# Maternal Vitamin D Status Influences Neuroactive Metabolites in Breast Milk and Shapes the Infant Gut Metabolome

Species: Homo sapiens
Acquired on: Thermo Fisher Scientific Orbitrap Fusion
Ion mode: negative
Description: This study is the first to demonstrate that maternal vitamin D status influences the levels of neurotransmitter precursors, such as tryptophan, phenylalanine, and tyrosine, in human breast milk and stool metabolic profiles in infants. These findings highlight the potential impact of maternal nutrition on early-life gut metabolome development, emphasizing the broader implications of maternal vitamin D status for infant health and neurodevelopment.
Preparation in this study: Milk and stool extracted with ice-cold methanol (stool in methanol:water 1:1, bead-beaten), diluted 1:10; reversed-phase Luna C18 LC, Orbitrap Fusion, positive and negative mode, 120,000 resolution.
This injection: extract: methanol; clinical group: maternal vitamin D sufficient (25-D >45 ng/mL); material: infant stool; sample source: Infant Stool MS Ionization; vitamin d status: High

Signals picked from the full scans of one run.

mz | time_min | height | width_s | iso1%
636.349 | 24.67 | 3.1e4 | 7 | 39
640.292 | 24.67 | 2.8e4 | 11 | 39
529.284 | 24.67 | 2.2e4 | 30 | -
537.328 | 24.68 | 2.7e4 | 9 | 30
617.482 | 24.68 | 2.0e4 | 12 | 44
117.929 | 24.68 | 4.9e4 | 2 | -
445.190 | 24.70 | 4.3e4 | 22 | 23
319.228 | 24.70 | 3.7e4 | 9 | -
527.269 | 24.70 | 2.2e4 | 13 | -
117.929 | 24.71 | 5.1e4 | 4 | -
362.982 | 24.71 | 3.1e4 | 6 | -
385.169 | 24.71 | 2.6e4 | 17 | -
362.956 | 24.72 | 3.0e4 | 10 | -
145.051 | 24.72 | 2.5e4 | 15 | -
114.934 | 24.73 | 2.4e4 | 21 | -
144.923 | 24.74 | 7.2e4 | 9 | -
100.934 | 24.74 | 4.4e4 | 13 | -
362.956 | 24.78 | 2.5e4 | 12 | -
112.986 | 24.80 | 5.3e4 | 5 | -
100.934 | 24.80 | 4.1e4 | 4 | -
362.983 | 24.83 | 2.6e4 | 10 | -
144.923 | 24.86 | 5.6e4 | 3 | -
345.264 | 24.87 | 2.6e4 | 13 | 28
158.082 | 24.88 | 8.4e4 | 5 | -
100.934 | 24.90 | 3.9e4 | 6 | -
362.983 | 24.91 | 2.3e4 | 8 | -
112.985 | 24.94 | 4.1e4 | 2 | -
134.895 | 24.94 | 3.2e4 | 7 | -
145.051 | 24.94 | 2.0e4 | 8 | -
299.249 | 24.95 | 4.3e4 | 6 | 22
621.507 | 24.95 | 1.0e5 | 15 | 39
642.531 | 24.95 | 9.1e4 | 10 | 42
362.956 | 24.96 | 2.5e4 | 9 | -
629.554 | 24.96 | 1.8e4 | 14 | -
112.985 | 24.98 | 4.2e4 | 2 | -
115.921 | 24.99 | 5.7e4 | 5 | -
357.217 | 24.99 | 2.2e4 | 8 | -
117.929 | 25.01 | 4.9e4 | 3 | -
158.082 | 25.01 | 9.7e4 | 11 | -
447.190 | 25.01 | 3.4e4 | 22 | -
112.986 | 25.03 | 5.3e4 | 2 | -
432.279 | 25.03 | 4.6e4 | 9 | 30
515.268 | 25.03 | 3.3e4 | 17 | -
362.983 | 25.03 | 3.0e4 | 17 | -
545.279 | 25.03 | 2.0e4 | 21 | 36
117.929 | 25.05 | 5.3e4 | 3 | -
100.934 | 25.06 | 4.7e4 | 5 | -
129.056 | 25.11 | 3.3e4 | 9 | 8
202.085 | 25.15 | 2.0e4 | 5 | -
112.986 | 25.17 | 7.6e4 | 9 | -
235.926 | 25.17 | 4.4e4 | 42 | -
178.843 | 25.17 | 2.3e4 | 141 | -
362.955 | 25.18 | 2.6e4 | 6 | -
100.934 | 25.21 | 5.7e4 | 11 | -
192.929 | 25.22 | 2.6e4 | 104 | -
114.934 | 25.22 | 2.6e4 | 66 | -
202.071 | 25.22 | 1.9e4 | 7 | -
144.923 | 25.23 | 8.2e4 | 25 | -
117.929 | 25.23 | 5.8e4 | 11 | -
112.986 | 25.24 | 8.0e4 | 5 | -
362.956 | 25.24 | 2.8e4 | 11 | -
319.227 | 25.24 | 1.8e4 | 8 | 26
158.082 | 25.24 | 1.0e5 | 23 | -
343.085 | 25.24 | 4.7e4 | 27 | -
144.067 | 25.24 | 4.1e4 | 29 | -
345.243 | 25.24 | 2.8e4 | 8 | 26
635.380 | 25.24 | 2.3e4 | 5 | 33
446.327 | 25.24 | 1.9e4 | 7 | -
384.275 | 25.24 | 1.8e4 | 8 | 25
145.051 | 25.25 | 2.3e4 | 29 | -
362.982 | 25.26 | 2.7e4 | 10 | -
202.071 | 25.26 | 2.0e4 | 3 | -
117.929 | 25.30 | 5.8e4 | 6 | -
100.934 | 25.30 | 5.0e4 | 3 | -
115.921 | 25.31 | 6.6e4 | 3 | -
391.288 | 25.31 | 2.1e4 | 61 | -
466.330 | 25.32 | 3.4e4 | 9 | 26
146.939 | 25.36 | 2.0e4 | 55 | -
132.923 | 25.36 | 3.0e4 | 92 | -
112.986 | 25.38 | 7.7e4 | 5 | -
115.921 | 25.39 | 7.9e4 | 6 | -
100.934 | 25.39 | 5.6e4 | 8 | -
554.382 | 25.39 | 2.6e4 | 13 | 41
115.921 | 25.40 | 6.7e4 | 3 | 4
362.956 | 25.41 | 2.8e4 | 11 | -
132.923 | 25.43 | 2.9e4 | 10 | -
362.982 | 25.43 | 2.6e4 | 11 | -
190.928 | 25.44 | 3.3e4 | 90 | -
231.932 | 25.44 | 2.7e4 | 98 | -
117.929 | 25.45 | 5.7e4 | 28 | -
477.343 | 25.46 | 6.5e4 | 10 | 27
100.934 | 25.48 | 5.5e4 | 3 | -
115.921 | 25.49 | 7.9e4 | 3 | -
429.195 | 25.49 | 2.0e4 | 33 | -
112.986 | 25.53 | 7.9e4 | 20 | -
115.921 | 25.54 | 8.0e4 | 2 | -
158.082 | 25.56 | 9.6e4 | 13 | -
144.923 | 25.56 | 8.7e4 | 32 | -
100.934 | 25.56 | 6.2e4 | 6 | -
362.956 | 25.56 | 2.6e4 | 9 | -
297.243 | 25.56 | 2.5e4 | 11 | 22
115.921 | 25.56 | 8.0e4 | 4 | -
144.067 | 25.61 | 3.7e4 | 122 | -
344.156 | 25.61 | 3.2e4 | 57 | -
100.934 | 25.62 | 6.3e4 | 7 | -
115.921 | 25.64 | 8.6e4 | 7 | -
427.179 | 25.64 | 8.0e4 | 27 | 22
129.056 | 25.70 | 2.7e4 | 33 | -
145.051 | 25.70 | 2.1e4 | 30 | -
131.071 | 25.72 | 1.8e4 | 42 | -
362.956 | 25.73 | 2.7e4 | 14 | -
100.934 | 25.75 | 5.9e4 | 6 | -
202.071 | 25.76 | 2.1e4 | 3 | -
112.986 | 25.79 | 7.0e4 | 2 | -
117.019 | 25.79 | 3.3e4 | 18 | -
339.215 | 25.79 | 3.1e4 | 11 | 21
158.082 | 25.81 | 8.3e4 | 4 | -
112.986 | 25.81 | 7.0e4 | 2 | -
100.934 | 25.84 | 5.7e4 | 3 | -
117.929 | 25.87 | 5.5e4 | 19 | -
362.983 | 25.87 | 2.9e4 | 32 | -
513.289 | 25.87 | 2.0e4 | 9 | -
362.958 | 25.88 | 2.2e4 | 8 | -
112.986 | 25.89 | 7.1e4 | 5 | -
413.190 | 25.89 | 1.8e4 | 17 | -
362.956 | 25.90 | 2.9e4 | 17 | -
100.934 | 25.93 | 6.4e4 | 4 | -
115.921 | 25.95 | 8.9e4 | 20 | -
144.923 | 25.96 | 8.2e4 | 2 | -
112.986 | 25.96 | 7.8e4 | 6 | 3
202.072 | 26.00 | 2.1e4 | 5 | -
112.986 | 26.00 | 7.4e4 | 2 | -
100.934 | 26.01 | 6.3e4 | 7 | -
132.923 | 26.03 | 3.4e4 | 39 | -
362.983 | 26.03 | 2.3e4 | 6 | -
112.986 | 26.06 | 7.4e4 | 4 | -
145.051 | 26.07 | 2.2e4 | 14 | -
117.019 | 26.08 | 3.4e4 | 5 | -
114.934 | 26.08 | 2.3e4 | 33 | -
313.275 | 26.10 | 3.3e4 | 9 | -
362.956 | 26.10 | 2.8e4 | 11 | -
144.924 | 26.11 | 8.7e4 | 5 | -
100.934 | 26.11 | 6.9e4 | 5 | -
112.986 | 26.12 | 7.7e4 | 10 | -
100.934 | 26.12 | 6.9e4 | 6 | -
351.202 | 26.14 | 6.3e4 | 90 | -
362.983 | 26.18 | 2.7e4 | 10 | -
202.072 | 26.19 | 1.9e4 | 4 | -
115.921 | 26.21 | 9.5e4 | 14 | -
117.929 | 26.21 | 4.9e4 | 5 | -
451.216 | 26.22 | 3.5e4 | 26 | 20
325.184 | 26.22 | 3.1e4 | 102 | -
117.929 | 26.24 | 5.0e4 | 10 | -
362.984 | 26.26 | 1.9e4 | 4 | -
115.921 | 26.27 | 9.4e4 | 1 | -
100.934 | 26.30 | 6.3e4 | 2 | -
356.280 | 26.31 | 2.0e4 | 11 | -
100.934 | 26.33 | 6.4e4 | 3 | -
362.983 | 26.34 | 2.8e4 | 7 | -
144.923 | 26.34 | 9.1e4 | 16 | -
112.986 | 26.37 | 7.6e4 | 11 | -
115.921 | 26.37 | 9.6e4 | 9 | -
144.923 | 26.37 | 9.3e4 | 5 | -
115.921 | 26.43 | 8.9e4 | 3 | -
117.929 | 26.43 | 5.0e4 | 4 | -
362.956 | 26.43 | 2.9e4 | 21 | -
100.934 | 26.44 | 8.0e4 | 13 | -
144.923 | 26.46 | 1.1e5 | 2 | -
115.921 | 26.46 | 9.2e4 | 3 | -
117.929 | 26.46 | 4.9e4 | 3 | -
129.056 | 26.47 | 2.4e4 | 66 | -
112.986 | 26.47 | 7.4e4 | 14 | -
144.923 | 26.48 | 8.9e4 | 2 | -
202.071 | 26.49 | 1.8e4 | 8 | -
487.237 | 26.50 | 9.7e4 | 25 | 26
417.286 | 26.50 | 3.8e4 | 9 | -
362.983 | 26.50 | 2.4e4 | 5 | -
297.243 | 26.50 | 2.1e4 | 16 | -
312.254 | 26.55 | 2.4e4 | 8 | 25
362.955 | 26.58 | 2.9e4 | 18 | -
100.934 | 26.59 | 5.3e4 | 3 | -
115.921 | 26.60 | 1.1e5 | 6 | -
202.072 | 26.64 | 2.4e4 | 5 | -
115.921 | 26.65 | 9.4e4 | 3 | -
100.933 | 26.65 | 6.2e4 | 3 | -
132.923 | 26.65 | 3.9e4 | 30 | -
576.956 | 26.66 | 2.2e4 | 4 | -
618.484 | 26.66 | 2.1e4 | 4 | -
158.082 | 26.67 | 7.6e4 | 8 | -
114.934 | 26.67 | 2.1e4 | 11 | -
117.929 | 26.67 | 4.6e4 | 2 | -
117.929 | 26.70 | 4.8e4 | 4 | -
362.983 | 26.77 | 2.7e4 | 7 | -
114.934 | 26.78 | 2.0e4 | 14 | -
117.929 | 26.80 | 4.7e4 | 7 | -
144.923 | 26.82 | 1.0e5 | 10 | -
112.986 | 26.86 | 7.1e4 | 6 | -
362.956 | 26.87 | 3.0e4 | 7 | -
117.929 | 26.88 | 4.7e4 | 10 | -
115.921 | 26.88 | 1.0e5 | 2 | -
